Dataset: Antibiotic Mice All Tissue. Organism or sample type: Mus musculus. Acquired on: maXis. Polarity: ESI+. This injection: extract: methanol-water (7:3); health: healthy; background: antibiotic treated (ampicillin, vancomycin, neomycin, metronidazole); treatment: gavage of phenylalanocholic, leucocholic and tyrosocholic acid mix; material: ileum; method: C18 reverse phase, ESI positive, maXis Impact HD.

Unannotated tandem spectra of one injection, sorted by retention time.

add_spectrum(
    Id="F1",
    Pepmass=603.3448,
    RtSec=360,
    mass_to_charge=np.array([86.089, 120.080, 123.114, 129.101, 135.112, 141.014, 151.073, 153.122, 159.078, 165.092, 173.090, 175.073, 177.097, 189.081, 191.106, 192.110, 195.090, 201.084, 203.154, 203.179, 205.121, 217.084, 219.134, 247.090, 248.104, 291.086, 309.092, 327.099]),
    relInt=np.array([6, 11, 8, 5, 7, 6, 100, 8, 6, 10, 6, 26, 7, 5, 44, 7, 6, 6, 5, 6, 21, 14, 9, 8, 6, 10, 6, 9])
)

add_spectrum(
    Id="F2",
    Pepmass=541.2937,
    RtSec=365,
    mass_to_charge=np.array([120.077, 121.087, 123.030, 123.047, 134.085, 147.038, 149.057, 161.062, 162.104, 184.073, 185.073, 186.081, 189.064, 217.085, 319.266, 341.161, 347.257, 348.262, 365.267, 366.276, 371.260, 372.248, 413.266, 423.249, 469.257, 481.209, 524.307, 538.349]),
    relInt=np.array([3, 5, 4, 3, 3, 4, 3, 6, 6, 100, 5, 4, 3, 4, 4, 4, 59, 9, 10, 4, 12, 4, 8, 11, 4, 5, 3, 4])
)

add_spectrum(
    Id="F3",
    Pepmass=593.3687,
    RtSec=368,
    mass_to_charge=np.array([97.066, 109.099, 141.014, 145.119, 159.090, 161.131, 165.090, 166.089, 167.051, 167.071, 175.147, 185.124, 215.176, 229.156, 243.181, 255.173, 269.184, 270.196, 271.199, 272.203, 299.229, 311.134, 381.300, 382.324, 399.322, 417.218, 417.337, 418.347]),
    relInt=np.array([33, 43, 34, 14, 15, 15, 100, 28, 28, 49, 15, 15, 15, 18, 16, 47, 62, 16, 44, 18, 22, 40, 33, 14, 46, 14, 51, 19])
)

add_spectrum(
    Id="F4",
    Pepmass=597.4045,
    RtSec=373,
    mass_to_charge=np.array([95.083, 119.085, 141.016, 142.017, 147.122, 149.130, 159.028, 161.130, 163.148, 175.146, 177.034, 177.161, 187.139, 189.158, 201.160, 203.178, 215.174, 216.183, 235.196, 243.207, 257.222, 311.136, 367.328, 385.292, 385.338, 386.343, 387.352, 543.346]),
    relInt=np.array([8, 9, 40, 11, 9, 13, 19, 17, 10, 9, 10, 8, 12, 17, 24, 11, 24, 11, 8, 18, 25, 11, 12, 9, 100, 35, 9, 8])
)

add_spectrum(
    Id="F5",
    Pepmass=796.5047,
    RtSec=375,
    mass_to_charge=np.array([102.053, 104.103, 120.074, 133.056, 136.071, 167.068, 192.078, 212.090, 227.139, 228.051, 229.149, 235.109, 239.031, 243.135, 256.141, 270.115, 304.165, 394.172, 403.300, 441.306, 457.237, 494.336, 516.308, 517.246, 517.312, 518.302, 524.772, 729.392]),
    relInt=np.array([7, 33, 14, 6, 6, 9, 5, 6, 6, 6, 9, 6, 6, 6, 7, 6, 6, 9, 6, 6, 59, 6, 100, 8, 39, 6, 5, 5])
)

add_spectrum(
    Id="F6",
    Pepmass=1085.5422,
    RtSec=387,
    mass_to_charge=np.array([232.135, 320.175, 391.205, 448.248, 483.189, 510.327, 520.334, 521.338, 522.339, 523.347, 542.319, 543.320, 544.333, 545.333, 546.356, 553.271, 566.309, 568.343, 569.333, 590.318, 591.318, 623.402, 666.335, 671.421, 1082.423]),
    relInt=np.array([7, 5, 6, 7, 5, 5, 100, 32, 6, 8, 50, 30, 35, 14, 5, 6, 11, 35, 7, 10, 6, 5, 5, 7, 5])
)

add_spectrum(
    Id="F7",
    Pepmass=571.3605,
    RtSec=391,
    mass_to_charge=np.array([86.094, 110.070, 120.076, 124.998, 136.075, 162.109, 175.074, 175.116, 184.070, 185.072, 186.077, 187.140, 201.088, 216.074, 217.083, 218.082, 247.092, 273.067, 274.072, 291.088, 496.336, 497.355]),
    relInt=np.array([4, 4, 4, 6, 4, 9, 5, 3, 100, 7, 4, 3, 3, 19, 50, 5, 21, 5, 3, 9, 4, 4])
)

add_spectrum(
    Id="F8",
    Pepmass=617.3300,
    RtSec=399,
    mass_to_charge=np.array([95.089, 113.071, 135.122, 151.074, 152.078, 161.129, 165.088, 175.076, 176.076, 177.084, 189.098, 191.104, 203.102, 205.121, 217.084, 218.086, 235.174, 243.137, 247.092, 283.155, 285.185, 291.081, 327.219, 341.240, 420.353, 423.318, 443.318, 558.011]),
    relInt=np.array([5, 5, 6, 100, 9, 12, 17, 33, 8, 8, 5, 21, 5, 10, 31, 7, 6, 5, 29, 6, 6, 19, 6, 5, 14, 13, 7, 5])
)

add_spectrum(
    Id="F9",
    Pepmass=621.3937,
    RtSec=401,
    mass_to_charge=np.array([123.066, 137.091, 151.076, 165.041, 165.090, 166.086, 191.108, 205.121, 206.128, 217.095, 291.065, 291.941, 292.070, 331.949, 351.957, 393.964, 395.959, 413.981, 455.977, 475.987, 477.962, 478.980, 539.963, 540.005, 557.991, 558.063]),
    relInt=np.array([3, 4, 11, 4, 100, 8, 10, 10, 4, 3, 7, 4, 3, 4, 4, 10, 3, 3, 7, 5, 12, 4, 13, 17, 5, 6])
)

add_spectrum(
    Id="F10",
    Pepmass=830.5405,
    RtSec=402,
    mass_to_charge=np.array([104.107, 105.117, 136.079, 160.105, 184.066, 293.216, 336.106, 342.175, 345.155, 385.214, 454.297, 457.521, 459.173, 459.241, 460.231, 460.259, 461.241, 478.265, 496.326, 496.369, 518.303, 519.321, 520.336, 521.330, 561.311, 659.816]),
    relInt=np.array([39, 6, 3, 4, 8, 5, 3, 5, 3, 3, 3, 4, 6, 31, 5, 5, 5, 4, 10, 5, 100, 23, 7, 3, 4, 4])
)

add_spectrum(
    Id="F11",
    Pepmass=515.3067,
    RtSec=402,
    mass_to_charge=np.array([86.097, 104.105, 146.979, 313.267, 459.155, 459.245, 460.225, 460.266, 462.258, 478.316]),
    relInt=np.array([4, 56, 14, 8, 4, 100, 4, 6, 3, 6])
)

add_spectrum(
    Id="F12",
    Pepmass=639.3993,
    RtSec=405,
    mass_to_charge=np.array([123.108, 131.093, 137.096, 138.077, 165.070, 165.097, 166.072, 166.095, 166.110, 167.077, 167.111, 219.211, 325.209, 341.191, 341.224, 389.340, 427.354]),
    relInt=np.array([4, 3, 4, 3, 40, 100, 12, 6, 6, 4, 4, 4, 3, 4, 4, 4, 3])
)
